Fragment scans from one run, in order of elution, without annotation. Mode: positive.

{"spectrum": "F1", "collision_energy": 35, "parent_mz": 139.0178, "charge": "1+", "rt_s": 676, "mz_array": [56.9655,73.0018,97.0655,98.0973,111.0555,121.0401], "intensity_array": [100,22,19,28,23,36]}

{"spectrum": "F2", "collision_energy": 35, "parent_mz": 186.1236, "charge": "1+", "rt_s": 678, "mz_array": [53.9918,71.0501,81.0706,89.0650,121.9664,122.0973,123.0804,123.1173,151.0759,186.1243], "intensity_array": [1,1,2,1,2,1,1,3,2,100]}

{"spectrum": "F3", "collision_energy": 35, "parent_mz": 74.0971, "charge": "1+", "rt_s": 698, "mz_array": [57.0707,74.0971], "intensity_array": [1,100]}

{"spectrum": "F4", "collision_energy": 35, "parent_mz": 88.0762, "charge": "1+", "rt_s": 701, "mz_array": [70.0658,88.0762], "intensity_array": [19,100]}

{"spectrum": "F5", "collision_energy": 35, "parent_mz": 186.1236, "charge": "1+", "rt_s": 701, "mz_array": [60.0470,67.0550,80.0312,81.0705,121.9666,123.1176,124.1124,151.0759,181.1859,186.1243], "intensity_array": [1,1,1,2,2,2,1,2,1,100]}

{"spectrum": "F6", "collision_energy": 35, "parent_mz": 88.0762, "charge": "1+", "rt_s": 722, "mz_array": [70.0658,88.0762], "intensity_array": [19,100]}

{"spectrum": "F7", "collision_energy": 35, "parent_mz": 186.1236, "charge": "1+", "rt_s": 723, "mz_array": [67.0548,81.0708,121.9668,123.0255,123.0804,123.1173,124.9400,151.0760,186.1243], "intensity_array": [1,2,2,1,1,2,1,1,100]}

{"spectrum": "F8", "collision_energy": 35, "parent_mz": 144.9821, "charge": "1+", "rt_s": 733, "mz_array": [62.9300,81.0709,86.0611,100.0765,103.9563,104.0715,108.8913,121.9664,144.9821], "intensity_array": [9,7,9,5,6,7,2,100,23]}

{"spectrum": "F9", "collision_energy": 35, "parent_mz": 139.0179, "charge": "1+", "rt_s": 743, "mz_array": [56.9656,95.0248,97.0656,98.0971,116.0023,121.0402,131.9253,132.1094], "intensity_array": [100,45,25,22,16,42,15,15]}

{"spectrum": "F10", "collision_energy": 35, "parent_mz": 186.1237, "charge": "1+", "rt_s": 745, "mz_array": [51.9288,67.0551,81.0706,95.0863,114.0069,120.9034,121.9667,123.0810,123.1170,140.1183,168.1019,186.1243], "intensity_array": [1,1,1,1,1,1,3,2,2,2,1,100]}

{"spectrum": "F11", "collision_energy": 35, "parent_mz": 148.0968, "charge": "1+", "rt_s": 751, "mz_array": [107.8487,110.1501,148.0974], "intensity_array": [19,19,100]}

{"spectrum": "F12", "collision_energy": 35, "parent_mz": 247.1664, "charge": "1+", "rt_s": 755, "mz_array": [50.7604,52.5835,55.2440,55.4713,60.0966,69.7596,88.5513,90.2179,97.3916,124.0872,160.7613,165.1137,174.5662,183.1703,202.4612], "intensity_array": [2,2,2,2,2,2,2,2,2,100,3,3,2,3,3]}

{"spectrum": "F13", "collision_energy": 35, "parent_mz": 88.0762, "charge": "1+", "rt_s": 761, "mz_array": [70.0659,88.0763], "intensity_array": [18,100]}

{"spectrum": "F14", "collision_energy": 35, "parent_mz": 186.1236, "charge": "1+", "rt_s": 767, "mz_array": [81.0706,85.9766,121.9666,123.1171,151.0756,186.1243], "intensity_array": [2,1,3,2,2,100]}

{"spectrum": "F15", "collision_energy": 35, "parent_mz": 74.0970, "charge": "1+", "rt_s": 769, "mz_array": [57.0706,74.0971], "intensity_array": [1,100]}

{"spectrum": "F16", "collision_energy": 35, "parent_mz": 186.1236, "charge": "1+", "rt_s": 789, "mz_array": [81.0705,85.1058,103.1236,110.1038,121.9666,123.1169,140.1181,151.0763,186.1241], "intensity_array": [2,1,1,1,2,2,2,1,100]}

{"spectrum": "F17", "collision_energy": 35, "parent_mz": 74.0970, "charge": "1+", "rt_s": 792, "mz_array": [57.0706,74.0971], "intensity_array": [1,100]}

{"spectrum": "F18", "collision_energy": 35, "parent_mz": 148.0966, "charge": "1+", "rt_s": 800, "mz_array": [82.1035,86.0607,100.9974,107.0611,112.9289,136.8321,148.0971], "intensity_array": [20,21,20,35,23,24,100]}

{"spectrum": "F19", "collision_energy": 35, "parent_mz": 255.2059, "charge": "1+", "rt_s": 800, "mz_array": [67.0551,81.0705,93.1301,95.0862,97.1021,100.9725,109.1018,175.1487], "intensity_array": [27,46,27,100,43,27,82,60]}

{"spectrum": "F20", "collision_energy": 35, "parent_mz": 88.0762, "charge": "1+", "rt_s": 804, "mz_array": [70.0658,88.0762], "intensity_array": [18,100]}

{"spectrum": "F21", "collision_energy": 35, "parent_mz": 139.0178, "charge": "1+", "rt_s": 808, "mz_array": [56.9656,95.0247,97.0653,97.9918,121.0400], "intensity_array": [100,21,16,15,28]}

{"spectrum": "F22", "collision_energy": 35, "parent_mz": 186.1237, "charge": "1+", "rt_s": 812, "mz_array": [72.9472,81.0706,121.9665,123.1170,140.1183,144.9821,151.0764,186.1243], "intensity_array": [1,3,2,2,2,1,1,100]}

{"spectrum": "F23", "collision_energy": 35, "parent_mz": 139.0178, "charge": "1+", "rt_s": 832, "mz_array": [50.0314,56.9656,95.0246,98.0968,113.8893,115.9883,121.0401], "intensity_array": [10,100,28,28,12,12,30]}

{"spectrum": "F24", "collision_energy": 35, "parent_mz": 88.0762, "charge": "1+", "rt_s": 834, "mz_array": [70.0658,88.0763], "intensity_array": [17,100]}

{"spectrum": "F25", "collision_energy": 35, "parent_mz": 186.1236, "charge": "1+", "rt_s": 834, "mz_array": [58.0659,81.0706,109.0654,121.9665,123.1173,140.1186,151.0763,168.1019,186.1242], "intensity_array": [1,2,1,2,2,2,1,1,100]}

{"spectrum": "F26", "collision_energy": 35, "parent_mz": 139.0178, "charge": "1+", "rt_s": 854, "mz_array": [56.9656,57.9802,62.0652,95.0245,97.0657,116.0039,121.0402,121.0766,128.9543], "intensity_array": [100,11,12,35,16,15,33,22,16]}

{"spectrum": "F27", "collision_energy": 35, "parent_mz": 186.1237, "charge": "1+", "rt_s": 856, "mz_array": [61.0404,81.0704,83.0862,107.0861,121.9664,123.1172,151.0755,168.1022,170.1177,177.9523,186.1243], "intensity_array": [1,2,1,1,2,3,2,1,1,1,100]}

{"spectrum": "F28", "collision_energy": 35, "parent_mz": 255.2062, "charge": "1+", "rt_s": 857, "mz_array": [70.0532,81.0705,95.0865,97.1012,109.1017,122.9041,175.1488,182.8176], "intensity_array": [32,33,100,32,80,34,83,34]}

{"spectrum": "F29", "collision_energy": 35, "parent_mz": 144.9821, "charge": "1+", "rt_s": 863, "mz_array": [59.9919,62.9299,80.9402,81.0707,86.0606,103.9557,104.0711,111.9464,121.9665,144.9823], "intensity_array": [2,9,2,8,6,7,3,3,100,22]}

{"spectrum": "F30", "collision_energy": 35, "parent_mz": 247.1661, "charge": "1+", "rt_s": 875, "mz_array": [80.9685,124.0871,148.0867,218.0574], "intensity_array": [3,100,4,4]}

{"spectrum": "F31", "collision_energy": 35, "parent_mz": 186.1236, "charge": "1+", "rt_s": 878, "mz_array": [51.9615,81.0706,82.0658,121.9668,123.0810,123.1176,128.9540,140.1185,151.0759,163.0317,186.1243], "intensity_array": [1,2,1,2,1,3,1,1,1,1,100]}

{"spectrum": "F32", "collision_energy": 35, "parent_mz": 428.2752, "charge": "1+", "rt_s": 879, "mz_array": [59.2641,72.4025,184.3449,193.1338,349.3595,352.1718], "intensity_array": [81,73,84,74,94,100]}

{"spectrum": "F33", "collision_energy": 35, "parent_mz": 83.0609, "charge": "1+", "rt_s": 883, "mz_array": [56.0501,63.9364,64.0850,68.9082,83.0610], "intensity_array": [3,2,2,2,100]}

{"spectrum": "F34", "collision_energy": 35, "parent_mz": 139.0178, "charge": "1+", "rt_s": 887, "mz_array": [56.9656,95.0247,101.0798,121.0405], "intensity_array": [100,30,13,35]}

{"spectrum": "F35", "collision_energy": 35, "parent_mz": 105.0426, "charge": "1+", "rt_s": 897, "mz_array": [64.0167,65.9322,87.0559,103.0548], "intensity_array": [9,5,100,9]}

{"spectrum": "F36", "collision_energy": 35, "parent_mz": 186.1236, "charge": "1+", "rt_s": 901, "mz_array": [81.0706,102.0556,121.9665,122.0961,123.0808,123.1172,128.9539,140.1177,144.9277,151.0758,168.1015,186.1243], "intensity_array": [2,1,2,1,1,2,2,1,1,2,1,100]}

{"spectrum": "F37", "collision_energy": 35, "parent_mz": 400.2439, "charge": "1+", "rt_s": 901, "mz_array": [51.9936,69.0213,79.1008,145.0861,145.1224,193.1340,227.2656,266.0214,365.2081], "intensity_array": [8,8,7,14,10,100,9,10,12]}

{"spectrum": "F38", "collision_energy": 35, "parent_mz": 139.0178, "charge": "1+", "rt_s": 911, "mz_array": [56.9656,98.0971,114.9947,121.0395], "intensity_array": [100,20,13,18]}

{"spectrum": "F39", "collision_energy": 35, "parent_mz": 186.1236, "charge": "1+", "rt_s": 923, "mz_array": [71.0990,75.0929,81.0706,120.8531,121.9668,123.0814,123.1168,128.9540,140.1187,144.9275,151.0753,186.1244], "intensity_array": [1,1,2,1,2,1,1,3,2,2,2,100]}

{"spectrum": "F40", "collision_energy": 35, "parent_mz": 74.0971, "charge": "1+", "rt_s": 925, "mz_array": [57.0706,74.0971], "intensity_array": [1,100]}

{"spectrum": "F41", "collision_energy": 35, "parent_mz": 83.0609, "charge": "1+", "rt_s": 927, "mz_array": [51.7727,61.0107,69.3911,77.5746,78.0518,83.0610], "intensity_array": [1,2,2,2,2,100]}

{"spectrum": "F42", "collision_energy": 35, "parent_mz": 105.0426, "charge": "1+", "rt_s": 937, "mz_array": [52.3467,64.0164,74.2869,87.0558], "intensity_array": [7,23,8,100]}

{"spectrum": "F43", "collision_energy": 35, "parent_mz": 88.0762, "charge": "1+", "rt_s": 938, "mz_array": [58.0659,70.0658,88.0763], "intensity_array": [1,18,100]}

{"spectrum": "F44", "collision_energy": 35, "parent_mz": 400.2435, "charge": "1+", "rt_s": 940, "mz_array": [128.9538,193.1337,295.1665,313.1764], "intensity_array": [30,100,12,10]}

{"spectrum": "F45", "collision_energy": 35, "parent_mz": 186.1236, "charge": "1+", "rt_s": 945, "mz_array": [50.0428,59.9805,67.0548,81.0706,95.8993,118.9510,121.9667,123.0808,123.1173,128.9538,132.0994,134.0038,140.1188,144.9278,151.0758,186.1243], "intensity_array": [1,1,1,2,1,1,2,1,3,4,1,1,2,2,2,100]}

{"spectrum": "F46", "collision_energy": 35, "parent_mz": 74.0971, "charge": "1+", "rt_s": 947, "mz_array": [57.0706,74.0971], "intensity_array": [1,100]}

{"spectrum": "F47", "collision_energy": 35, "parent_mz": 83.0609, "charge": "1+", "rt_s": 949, "mz_array": [58.5445,83.0610], "intensity_array": [2,100]}

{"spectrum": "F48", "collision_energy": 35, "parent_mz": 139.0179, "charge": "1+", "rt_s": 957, "mz_array": [56.9657,95.0245,98.0972,121.0403], "intensity_array": [100,21,21,22]}

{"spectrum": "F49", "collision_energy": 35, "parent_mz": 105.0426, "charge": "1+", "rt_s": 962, "mz_array": [58.0009,60.0452,64.0165,87.0559,88.0766], "intensity_array": [6,7,21,100,7]}

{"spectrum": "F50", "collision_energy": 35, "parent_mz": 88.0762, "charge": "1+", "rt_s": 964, "mz_array": [70.0658,88.0763], "intensity_array": [17,100]}

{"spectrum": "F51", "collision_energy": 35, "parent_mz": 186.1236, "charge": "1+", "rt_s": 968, "mz_array": [81.0705,107.9893,120.0170,123.1170,128.9538,140.0141,140.1182,144.9282,151.0755,168.1012,170.1177,186.1242], "intensity_array": [2,1,1,2,3,1,1,2,1,1,1,100]}

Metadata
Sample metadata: blank or medium control
